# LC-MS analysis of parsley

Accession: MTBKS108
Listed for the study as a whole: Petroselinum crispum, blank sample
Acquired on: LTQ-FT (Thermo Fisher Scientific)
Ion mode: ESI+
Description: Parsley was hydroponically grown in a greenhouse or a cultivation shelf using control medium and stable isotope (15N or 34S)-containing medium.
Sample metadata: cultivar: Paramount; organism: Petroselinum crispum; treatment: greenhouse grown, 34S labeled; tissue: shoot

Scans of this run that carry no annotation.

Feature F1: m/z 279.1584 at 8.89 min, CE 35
strong (>30%): 148.944 261.115 166.910
medium (5-30%): 237.894 237.172 135.163 201.072 233.017 221.244 223.254 209.095 243.153 196.953 160.970

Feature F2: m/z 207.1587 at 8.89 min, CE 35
strong (>30%): 151.088 188.987 133.023
medium (5-30%): 144.950 89.068 146.888 128.937 176.093
weak (<5%): 122.948 179.134 161.030 110.949 69.044 100.798

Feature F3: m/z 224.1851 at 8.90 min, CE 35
strong (>30%): 182.964 207.073
medium (5-30%): 207.977 200.839 206.022 178.079 196.248
weak (<5%): 163.988 209.086 164.998 210.034

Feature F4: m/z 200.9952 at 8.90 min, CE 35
strong (>30%): 183.065 154.903 128.957
medium (5-30%): 177.924 146.951 110.932 173.160
weak (<5%): 101.912 141.089 165.072 113.116 156.054 145.133 184.127

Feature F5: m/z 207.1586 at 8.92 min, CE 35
strong (>30%): 151.068 189.018 133.042
medium (5-30%): 145.032 88.995 128.955 146.935 176.202 161.029
weak (<5%): 179.121 110.964 164.967 163.071 131.056

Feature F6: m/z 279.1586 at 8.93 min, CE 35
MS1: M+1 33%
strong (>30%): 204.941 148.877 260.994
medium (5-30%): 237.892 166.972 204.211 243.298 220.040 232.881 250.989
weak (<5%): 187.074 255.938 234.201 173.221

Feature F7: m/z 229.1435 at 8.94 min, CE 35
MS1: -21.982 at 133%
strong (>30%): 211.058 187.953
medium (5-30%): 146.977 129.096 186.934 193.119 183.074 201.088
weak (<5%): 169.138 155.000 212.176 112.965 175.112 109.146

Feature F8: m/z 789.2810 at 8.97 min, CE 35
strong (>30%): 637.846 717.580 567.714

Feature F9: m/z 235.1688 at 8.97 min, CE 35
strong (>30%): 179.032 193.907 216.986
medium (5-30%): 122.997 189.110 207.007
weak (<5%): 219.855 145.094 155.016

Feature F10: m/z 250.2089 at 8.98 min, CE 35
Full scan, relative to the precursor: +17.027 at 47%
strong (>30%): 174.086 208.968 232.059 173.201 232.809
medium (5-30%): 204.155 180.121 136.113 206.983 190.041 234.071 118.093 222.219 206.053

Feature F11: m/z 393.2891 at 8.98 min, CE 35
strong (>30%): 151.056 352.088 375.168 150.027 280.754 295.195 347.101 376.033 333.960 226.878
medium (5-30%): 133.038 168.165 121.094 260.992

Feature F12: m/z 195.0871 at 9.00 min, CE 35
strong (>30%): 137.961
medium (5-30%): 177.060 133.063 88.962
weak (<5%): 167.044 148.975 151.036
